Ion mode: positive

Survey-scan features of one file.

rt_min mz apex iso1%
7.06 530.374 1.8e4 -
7.06 311.161 1.2e4 40
7.06 289.647 5.6e3 -
7.06 281.968 5.5e3 -
7.06 847.514 4.3e3 96
7.07 290.661 3.5e4 -
7.07 535.358 2.3e4 100
7.07 808.027 1.4e4 99
7.07 554.334 1.4e4 59
7.07 283.175 8.5e3 -
7.07 839.525 7.9e3 93
7.07 375.214 7.6e3 62
7.07 272.659 6.0e3 -
7.07 177.956 5.4e3 -
7.07 388.203 4.7e3 44
7.07 370.366 4.5e3 -
7.07 314.030 4.5e3 -
7.07 546.776 3.4e4 -
7.07 592.346 1.2e4 35
7.07 626.305 9.8e3 24
7.07 600.404 9.5e3 31
7.07 303.192 9.4e3 23
7.07 332.625 7.6e3 32
7.07 512.415 5.0e3 28
7.07 593.815 4.3e3 -
7.08 646.278 2.0e4 -
7.08 625.313 1.7e4 -
7.08 323.638 1.6e4 31
7.08 291.169 9.9e3 -
7.08 546.894 9.1e3 -
7.08 585.828 5.4e3 47
7.08 631.328 3.0e4 24
7.08 614.336 9.2e3 28
7.08 315.649 7.1e3 40
7.08 630.301 5.5e3 -
7.09 647.290 8.1e3 44
7.09 468.388 5.5e3 -
7.09 355.281 5.8e3 -
7.09 478.325 5.0e3 -
7.10 429.318 6.2e3 -
7.11 535.333 4.6e3 -
7.11 385.294 5.1e3 -
7.11 496.339 4.8e3 32
7.11 280.263 4.4e3 -
7.13 273.646 1.9e4 28
7.13 503.243 1.1e4 -
7.13 441.297 1.0e4 25
7.13 339.288 9.0e3 33
7.13 297.240 5.0e3 -
7.13 367.320 1.7e4 24
7.13 490.329 1.5e4 -
7.13 598.371 1.4e4 27
7.13 508.568 1.1e4 -
7.13 475.280 7.5e3 -
7.13 399.767 4.4e3 -
7.15 344.260 1.3e4 20
7.15 214.917 8.3e3 -
7.15 588.343 6.6e3 32
7.15 184.001 4.6e3 -
7.15 550.623 2.5e4 5
7.15 634.337 9.6e3 35
7.15 303.669 5.7e3 -
7.15 513.293 5.5e3 35
7.15 167.011 5.4e3 -
7.15 134.116 4.6e3 -
7.16 488.357 2.1e4 -
7.16 303.663 5.7e3 -
7.16 286.681 5.5e3 -
7.16 261.130 5.3e3 -
7.16 140.997 1.3e4 -
7.16 361.234 1.3e4 22
7.16 142.977 1.1e4 -
7.16 225.911 8.8e3 -
7.16 110.008 7.6e3 -
7.16 450.311 6.7e3 23
7.17 184.984 7.6e3 -
7.17 217.104 5.9e3 -
7.17 301.076 4.4e3 -
7.17 84.959 1.1e4 -
7.17 627.532 5.7e3 -
7.17 706.525 4.8e3 41
7.17 406.261 4.6e3 -
7.18 100.510 4.4e3 -
7.18 427.307 4.4e3 -
7.19 564.261 6.1e3 -
7.19 409.164 5.4e3 -
7.20 359.151 2.2e4 22
7.20 810.594 1.5e4 -
7.20 325.199 1.3e4 35
7.20 809.583 1.2e4 -
7.20 347.195 9.5e3 20
7.20 574.377 7.3e3 -
7.20 567.272 7.2e3 -
7.20 867.544 6.6e3 51
7.20 357.145 6.2e3 -
7.20 285.221 3.7e4 19
7.20 267.210 1.2e4 18
7.20 422.729 7.7e3 23
7.21 496.280 5.0e3 -
7.21 484.249 1.9e4 -
7.21 502.261 1.2e4 21
7.21 300.289 7.6e3 -
7.21 504.778 7.1e3 -
7.21 513.263 6.3e3 65
7.21 388.391 5.6e3 29
7.22 253.652 1.8e4 -
7.22 736.935 9.8e3 111
7.22 506.294 8.5e3 -
7.22 762.588 7.6e3 -
7.22 908.543 6.8e3 58
7.22 970.095 4.3e3 49
7.22 470.542 2.4e4 -
7.22 953.621 2.3e4 56
7.22 471.841 1.9e4 -
7.22 987.569 1.6e4 48
7.22 450.331 1.3e4 21
7.22 789.619 8.6e3 -
7.22 488.710 8.3e3 -
7.22 427.257 7.6e3 -
7.22 717.962 7.5e3 81
7.22 463.260 7.4e3 -
7.22 751.392 6.4e3 38
7.22 950.618 6.2e3 100
7.22 283.141 6.0e3 33
7.22 812.609 5.3e3 -
7.22 997.597 4.8e3 36
7.23 477.315 3.6e4 45
7.23 716.593 2.4e4 45
7.23 975.611 2.0e4 49
7.23 470.694 1.8e4 -
7.23 423.285 1.6e4 22
7.23 265.166 1.5e4 -
7.23 244.654 1.2e4 -
7.23 926.553 1.2e4 45
7.23 472.022 1.1e4 -
7.23 470.815 9.9e3 -
7.23 473.131 6.8e3 -
7.23 491.322 6.7e3 -
7.23 704.575 4.6e3 -
7.23 469.465 4.5e3 -
7.23 745.922 4.5e3 66
7.24 787.600 1.5e4 -
7.24 991.584 6.4e3 42
7.24 456.403 1.5e4 28
7.24 282.140 1.1e4 -
7.24 563.275 4.6e3 -
7.25 508.604 2.4e4 -
7.25 534.303 1.0e4 -
7.25 510.622 2.2e4 -
7.25 274.168 6.4e3 -
7.25 733.403 6.1e3 42
7.26 274.673 1.5e4 34
7.26 507.332 8.8e3 48
7.26 547.347 4.5e3 -
7.26 473.299 1.1e4 -
7.26 445.122 5.3e3 43
7.27 445.117 5.8e3 39
7.27 535.303 4.3e3 -
7.27 808.581 2.5e4 -
7.27 485.113 1.0e4 -
7.27 725.555 9.2e3 -
7.27 867.542 6.7e3 50
7.27 811.600 5.8e3 -
7.27 784.574 5.7e3 -
7.27 828.549 5.2e3 42
7.27 282.277 4.4e3 -
7.28 282.635 1.1e4 -
7.28 496.340 9.3e3 18
7.28 727.575 7.1e3 -
7.28 564.263 9.4e3 -
7.29 548.295 2.6e4 23
7.29 560.372 6.4e3 32
7.29 598.381 5.8e3 -
7.29 104.106 1.4e4 -
7.29 478.328 5.8e3 -
7.29 261.130 4.8e3 -
7.30 577.413 1.3e4 -
7.30 538.384 7.6e3 26
7.30 301.071 4.9e3 -
7.30 751.412 1.4e4 47
7.31 125.985 3.3e4 -
7.31 546.484 6.6e3 -
7.31 340.392 5.0e3 -
7.31 492.572 1.9e4 -
7.31 265.650 1.1e4 30
7.31 217.104 6.4e3 -
7.31 487.246 6.0e3 -
7.31 320.330 4.5e3 26
7.32 534.359 1.1e4 27
7.32 530.295 6.1e3 -
7.32 370.277 4.5e3 -
7.32 142.979 7.7e3 -
7.32 337.269 7.4e3 -
7.32 752.522 4.8e3 -
7.32 338.338 4.5e3 -
7.33 377.265 7.9e3 23
7.33 439.230 4.7e3 -
7.33 263.237 8.8e3 19
7.33 355.283 5.6e3 -
7.34 261.219 2.4e4 19
